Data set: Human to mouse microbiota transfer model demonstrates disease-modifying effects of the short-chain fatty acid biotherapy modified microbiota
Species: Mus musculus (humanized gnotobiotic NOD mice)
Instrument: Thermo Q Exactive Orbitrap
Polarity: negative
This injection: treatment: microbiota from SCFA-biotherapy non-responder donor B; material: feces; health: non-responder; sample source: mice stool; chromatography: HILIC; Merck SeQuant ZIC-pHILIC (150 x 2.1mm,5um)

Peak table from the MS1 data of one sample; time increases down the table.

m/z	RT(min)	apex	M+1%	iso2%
176.056	11.05	1.3e6	-	-
197.022	11.05	4.2e5	-	-
385.172	11.05	3.3e5	-	-
225.038	11.05	3.0e5	-	-
191.020	11.05	2.9e5	-	-
360.177	11.05	2.6e5	-	-
276.073	11.07	8.5e5	-	-
296.100	11.07	6.7e5	-	-
137.024	11.07	4.1e5	-	-
390.151	11.07	2.6e5	-	-
137.104	11.08	2.0e6	-	-
154.051	11.08	7.3e5	-	-
173.009	11.08	2.7e5	-	-
211.072	11.10	4.1e5	-	-
130.097	11.10	2.6e5	-	-
360.141	11.10	2.4e5	-	-
261.134	11.11	8.4e5	-	-
336.108	11.11	4.7e5	-	-
257.114	11.11	2.6e5	-	-
174.077	11.13	1.8e6	-	-
181.059	11.13	5.5e5	-	-
285.061	11.13	5.4e5	-	-
234.052	11.13	5.0e5	-	-
283.130	11.13	4.8e5	-	-
277.129	11.13	4.2e5	-	-
292.104	11.13	3.5e5	-	-
204.059	11.13	3.4e5	-	-
422.138	11.13	3.3e5	-	-
190.051	11.13	2.4e5	-	-
171.077	11.14	3.3e5	-	-
206.082	11.16	2.6e6	-	-
89.024	11.16	1.1e6	-	-
431.118	11.16	5.7e5	-	-
227.103	11.16	4.0e5	-	-
288.081	11.16	3.7e5	-	-
447.209	11.16	3.3e5	-	-
243.061	11.16	2.5e5	-	-
223.082	11.16	2.5e5	-	-
309.107	11.17	2.3e6	12	-
204.030	11.17	1.1e6	-	-
178.073	11.17	9.7e5	-	-
137.036	11.17	9.3e5	-	-
191.083	11.17	8.4e5	-	-
182.057	11.17	7.6e5	-	-
332.077	11.17	5.4e5	-	-
197.082	11.17	4.7e5	-	-
513.138	11.17	4.0e5	-	-
323.123	11.17	3.8e5	-	-
454.192	11.17	2.6e5	-	-
372.129	11.17	2.5e5	-	-
153.092	11.17	2.4e5	-	-
245.114	11.19	1.5e6	-	-
267.097	11.19	1.2e6	-	-
291.073	11.19	5.0e5	-	-
468.148	11.19	4.7e5	43	-
259.071	11.19	3.4e5	-	-
189.077	11.19	3.3e5	-	-
222.041	11.19	2.6e5	-	-
116.072	11.20	2.1e6	-	-
197.013	11.20	8.1e5	-	-
179.082	11.20	7.8e5	-	-
218.067	11.20	7.7e5	-	-
252.087	11.20	5.9e5	-	-
167.002	11.20	5.5e5	-	-
325.098	11.20	5.3e5	-	-
178.044	11.20	3.7e5	-	-
244.045	11.22	2.3e6	-	-
260.077	11.22	1.5e6	-	-
467.139	11.22	6.1e5	-	-
308.125	11.22	2.7e5	-	-
165.076	11.22	2.3e5	-	-
273.061	11.23	1.5e6	-	-
239.104	11.23	1.4e6	-	-
219.051	11.23	7.2e5	-	-
281.113	11.23	5.8e5	-	-
347.114	11.23	4.0e5	-	-
145.062	11.23	3.1e5	-	-
391.124	11.23	2.7e5	-	-
326.124	11.23	2.5e5	-	-
184.025	11.23	2.4e5	-	-
284.045	11.25	8.9e5	-	-
217.119	11.25	5.2e5	-	-
197.093	11.25	4.7e5	-	-
188.056	11.25	4.2e5	-	-
212.067	11.25	4.2e5	-	-
630.345	11.25	3.0e5	-	-
180.028	11.26	4.3e5	-	-
294.109	11.26	2.9e5	-	-
292.166	11.26	2.6e5	-	-
269.114	11.28	1.0e6	-	-
446.178	11.28	7.1e5	-	-
158.028	11.28	6.7e5	-	-
266.027	11.28	4.6e5	-	-
401.074	11.28	3.8e5	-	-
319.061	11.29	7.3e5	-	-
175.061	11.29	6.7e5	-	-
361.092	11.29	3.1e5	-	-
429.161	11.29	2.6e5	-	-
319.082	11.31	2.1e6	14	-
421.135	11.31	1.8e6	-	-
157.051	11.31	1.4e6	-	-
176.002	11.31	7.6e5	-	-
449.129	11.31	7.2e5	-	-
180.059	11.31	6.9e5	-	-
281.089	11.31	6.4e5	-	-
159.037	11.31	5.6e5	-	-
214.083	11.31	4.5e5	-	-
320.173	11.31	2.6e5	-	-
189.088	11.32	2.2e6	10	-
350.120	11.32	1.2e6	-	-
177.077	11.32	9.5e5	-	-
209.012	11.32	7.4e5	-	-
171.066	11.32	6.3e5	-	-
219.098	11.32	5.4e5	-	-
153.019	11.32	4.6e5	-	-
145.051	11.32	4.3e5	-	-
413.167	11.32	3.9e5	-	-
150.041	11.32	3.8e5	-	-
357.225	11.32	3.0e5	-	-
210.077	11.34	5.7e5	-	-
397.186	11.34	4.3e5	-	-
303.120	11.34	4.3e5	-	-
300.121	11.36	1.2e6	-	-
355.101	11.36	4.3e5	-	-
154.057	11.36	4.0e5	-	-
292.081	11.37	5.3e5	-	-
328.102	11.37	3.1e5	-	-
408.115	11.37	2.4e5	-	-
257.066	11.39	8.9e5	-	-
320.100	11.39	7.5e5	-	-
329.086	11.39	2.5e5	-	-
273.080	11.40	3.2e5	-	-
150.056	11.40	2.7e5	-	-
302.136	11.42	9.2e5	-	-
229.083	11.42	7.4e5	-	-
329.219	11.42	7.3e5	-	-
282.029	11.42	4.0e5	-	-
172.098	11.43	1.8e6	-	-
219.087	11.43	4.1e5	-	-
150.564	11.43	2.5e5	-	-
181.051	11.45	1.8e6	-	-
432.150	11.45	4.6e5	-	-
273.133	11.45	3.7e5	-	-
359.230	11.45	2.7e5	-	-
389.172	11.46	8.9e5	28	-
184.073	11.46	3.9e5	-	-
239.092	11.48	2.2e6	-	-
191.056	11.48	1.1e6	-	-
185.093	11.48	7.2e5	-	-
171.030	11.48	4.1e5	-	-
371.097	11.48	3.1e5	-	-
731.347	11.48	3.0e5	-	-
236.023	11.48	2.9e5	-	-
136.040	11.48	2.4e5	-	-
368.120	11.48	2.3e5	-	-
193.072	11.49	1.9e6	-	-
232.082	11.49	8.2e5	-	-
368.082	11.49	4.4e5	-	-
187.025	11.49	3.8e5	-	-
325.153	11.49	2.7e5	-	-
284.126	11.49	2.4e5	-	-
114.020	11.51	2.4e5	-	-
292.050	11.52	1.3e6	11	-
386.092	11.52	4.0e5	-	-
284.062	11.52	2.4e5	-	-
267.047	11.54	1.9e6	9	-
228.099	11.54	7.7e5	-	-
199.025	11.54	6.1e5	-	-
155.046	11.54	2.4e5	-	-
514.324	11.56	2.5e6	28	-
327.072	11.56	1.3e6	-	-
172.062	11.56	7.1e5	-	-
238.095	11.56	3.1e5	-	-
223.046	11.56	3.0e5	-	-
239.067	11.57	2.9e5	-	-
432.115	11.57	2.4e5	-	-
741.495	11.59	2.7e5	-	-
411.134	11.59	2.5e5	-	-
216.113	11.60	2.0e6	-	-
124.991	11.60	1.1e6	-	-
225.064	11.60	6.5e5	-	-
197.045	11.60	6.3e5	-	-
313.104	11.60	5.0e5	-	-
285.094	11.60	4.8e5	-	-
343.162	11.62	1.6e6	-	-
171.041	11.62	9.5e5	-	-
121.029	11.62	5.9e5	-	-
146.966	11.62	5.0e5	-	-
198.088	11.62	3.5e5	-	-
275.089	11.62	2.6e5	-	-
215.110	11.62	2.5e5	-	-
314.073	11.62	2.4e5	-	-
185.057	11.63	7.9e5	-	-
740.493	11.63	6.4e5	-	-
349.089	11.63	3.3e5	-	-
311.076	11.65	2.7e5	-	-
269.046	11.65	2.6e5	-	-
283.078	11.66	2.1e6	-	-
385.110	11.66	5.4e5	-	-
344.165	11.66	2.4e5	-	-
167.035	11.68	4.5e5	-	-
378.140	11.68	2.8e5	-	-
160.098	11.68	2.8e5	-	-
222.070	11.68	2.4e5	-	-
528.289	11.68	2.4e5	-	-
147.030	11.69	5.8e5	-	-
455.166	11.69	5.6e5	38	-
138.056	11.69	3.9e5	-	-
223.072	11.69	3.5e5	-	-
288.070	11.71	6.8e5	-	-
263.023	11.71	3.2e5	-	-
268.094	11.71	3.1e5	-	-
172.991	11.72	4.7e5	-	-
211.028	11.74	2.3e6	8	-
306.119	11.74	8.6e5	-	-
217.036	11.74	4.5e5	-	-
138.067	11.75	3.8e5	-	-
256.059	11.75	3.3e5	-	-
334.114	11.75	3.2e5	-	-
321.062	11.75	3.0e5	-	-
307.086	11.77	1.4e6	-	-
153.039	11.77	1.2e6	16	-
347.146	11.77	5.1e5	-	-
414.139	11.77	4.6e5	31	-
164.035	11.77	3.2e5	-	-
274.141	11.79	1.7e6	-	-
471.267	11.80	4.6e5	-	-
480.176	11.80	2.9e5	-	-
272.090	11.80	2.4e5	-	-
173.008	11.80	2.3e5	-	-
293.088	11.82	6.9e5	-	-
133.051	11.82	4.9e5	-	-
269.078	11.82	2.8e5	-	-
151.026	11.83	2.3e6	-	-
318.083	11.83	1.6e6	-	-
225.099	11.83	1.2e6	-	-
373.173	11.83	8.5e5	-	-
329.147	11.83	6.1e5	20	-
313.056	11.83	4.9e5	-	-
535.108	11.83	3.5e5	-	-
298.091	11.83	3.3e5	-	-
87.009	11.83	3.1e5	-	-
189.040	11.83	2.7e5	-	-
242.078	11.85	1.7e6	8	-
339.192	11.85	3.6e5	-	-
358.093	11.85	3.2e5	-	-
296.124	11.85	2.5e5	-	-
330.131	11.85	2.4e5	-	-
322.115	11.86	9.6e5	21	-
342.117	11.88	1.0e6	24	-
273.109	11.88	1.0e6	-	-
256.094	11.88	6.8e5	-	-
349.162	11.88	3.8e5	-	-
174.041	11.88	2.7e5	-	-
123.045	11.88	2.6e5	-	-
146.082	11.88	2.5e5	-	-
152.996	11.88	2.3e5	-	-
251.077	11.89	2.0e6	-	-
220.039	11.89	1.2e6	-	-
290.122	11.89	4.3e5	-	-
319.115	11.89	3.2e5	-	-
613.207	11.89	2.4e5	-	-
182.057	11.91	1.0e6	-	-
355.107	11.91	4.5e5	-	-
250.039	11.92	7.0e5	-	-
113.035	11.92	3.5e5	-	-
292.092	11.94	1.5e6	-	-
317.081	11.94	1.2e6	-	-
431.083	11.94	5.7e5	-	-
258.110	11.94	4.4e5	-	-
240.087	11.95	4.2e5	-	-
414.246	11.95	2.7e5	-	-
312.070	11.97	1.0e6	-	-
286.188	11.97	9.5e5	-	-
311.137	11.97	3.6e5	-	-
214.072	11.98	6.6e5	-	-
234.038	11.98	5.5e5	-	-
187.036	12.00	2.3e6	7	-
203.032	12.00	5.6e5	-	-
176.035	12.00	4.3e5	-	-
232.029	12.00	4.1e5	-	-
376.087	12.00	3.3e5	-	-
204.071	12.00	2.9e5	-	-
317.100	12.00	2.4e5	-	-
150.017	12.00	2.4e5	-	-
354.105	12.01	2.1e6	-	-
238.058	12.01	1.4e6	-	-
125.900	12.01	6.6e5	-	-
215.092	12.01	6.5e5	-	-
425.167	12.01	4.5e5	36	-
374.070	12.01	4.5e5	-	-
260.040	12.01	2.5e5	-	-
614.193	12.01	2.5e5	-	-
283.039	12.03	2.5e6	22	-
205.035	12.03	7.1e5	-	-
225.049	12.03	5.0e5	-	-
271.093	12.03	4.9e5	-	-
178.051	12.03	4.6e5	-	-
332.147	12.03	4.1e5	-	-
345.109	12.03	3.7e5	-	-
213.077	12.03	3.5e5	-	-
323.044	12.03	2.4e5	-	-
274.055	12.05	5.9e5	-	-
290.061	12.05	3.5e5	-	-
305.021	12.05	3.5e5	-	-
160.040	12.05	2.9e5	-	-
150.056	12.05	2.7e5	-	-
108.045	12.05	2.6e5	-	-
258.074	12.05	2.4e5	-	-
513.192	12.06	2.4e5	-	-
187.061	12.08	5.3e5	-	-
240.054	12.08	2.5e5	-	-
361.128	12.09	5.0e5	-	-
165.077	12.09	3.1e5	-	-
222.098	12.11	1.6e6	-	-
244.046	12.11	1.5e6	14	-
198.077	12.11	2.5e5	-	-
162.031	12.12	1.0e6	-	-
243.124	12.12	5.5e5	-	-
186.076	12.12	4.9e5	-	-
151.050	12.12	4.6e5	-	-
149.025	12.12	3.5e5	-	-
290.032	12.12	2.6e5	-	-
149.062	12.12	2.6e5	-	-
231.087	12.14	1.4e6	-	-
276.108	12.14	9.1e5	-	-
299.100	12.14	4.0e5	-	-
282.121	12.14	3.5e5	-	-
193.017	12.14	2.5e5	-	-
119.035	12.15	2.0e6	-	-
258.182	12.15	9.6e5	-	-
204.030	12.15	8.1e5	-	-
347.096	12.15	7.4e5	-	-
202.083	12.15	3.2e5	-	-
324.101	12.17	1.2e6	-	-
237.088	12.17	5.6e5	-	-
308.100	12.17	5.4e5	-	-
277.116	12.17	5.0e5	-	-
343.210	12.17	3.0e5	-	-
180.038	12.17	2.6e5	-	-
140.035	12.17	2.5e5	-	-
372.025	12.18	7.8e5	-	-
316.116	12.18	7.8e5	-	-
390.061	12.18	3.4e5	-	-
353.147	12.18	2.7e5	-	-
473.151	12.18	2.5e5	-	-
387.102	12.18	2.4e5	-	-
203.092	12.20	1.5e6	-	-
329.110	12.20	4.5e5	-	-
387.112	12.20	3.3e5	-	-
264.109	12.20	2.6e5	-	-
395.119	12.20	2.6e5	-	-
217.029	12.20	2.5e5	-	-
179.035	12.21	2.5e6	-	-
337.094	12.21	8.6e5	-	-
170.997	12.21	6.0e5	-	-
171.028	12.21	5.5e5	-	-
244.094	12.21	5.4e5	-	-
190.054	12.21	4.4e5	-	-
415.173	12.21	3.6e5	-	-
263.037	12.21	2.3e5	-	-
149.033	12.23	3.3e5	-	-
206.067	12.23	2.8e5	-	-
226.034	12.23	2.7e5	-	-
387.223	12.23	2.5e5	-	-
101.024	12.24	1.5e6	-	-
128.072	12.24	9.5e5	-	-
215.033	12.24	9.1e5	-	-
345.080	12.24	8.9e5	-	-
205.083	12.24	8.0e5	-	-
367.104	12.24	5.9e5	-	-
268.013	12.24	4.8e5	-	-
315.084	12.24	3.2e5	-	-
385.023	12.24	3.2e5	-	-
338.049	12.24	2.5e5	-	-
326.088	12.24	2.5e5	-	-
153.039	12.26	8.2e5	-	-
569.114	12.26	5.7e5	31	-
219.051	12.26	5.6e5	-	-
370.080	12.26	3.0e5	-	-
209.058	12.26	2.7e5	-	-
408.150	12.26	2.6e5	-	-
269.125	12.26	2.5e5	-	-
441.152	12.26	2.5e5	-	-
344.098	12.26	2.4e5	-	-
316.066	12.27	1.2e6	13	-
333.145	12.27	5.9e5	-	-
246.109	12.27	3.6e5	-	-
218.994	12.27	3.1e5	-	-
291.073	12.27	2.9e5	-	-
302.045	12.27	2.9e5	-	-
181.018	12.27	2.8e5	-	-
381.028	12.29	6.4e5	-	-
385.092	12.29	3.3e5	-	-
431.023	12.30	8.4e5	-	-
372.224	12.30	7.7e5	-	-
293.069	12.30	6.0e5	-	-
397.161	12.30	5.3e5	-	-
259.071	12.30	4.0e5	-	-
373.208	12.30	3.0e5	-	-
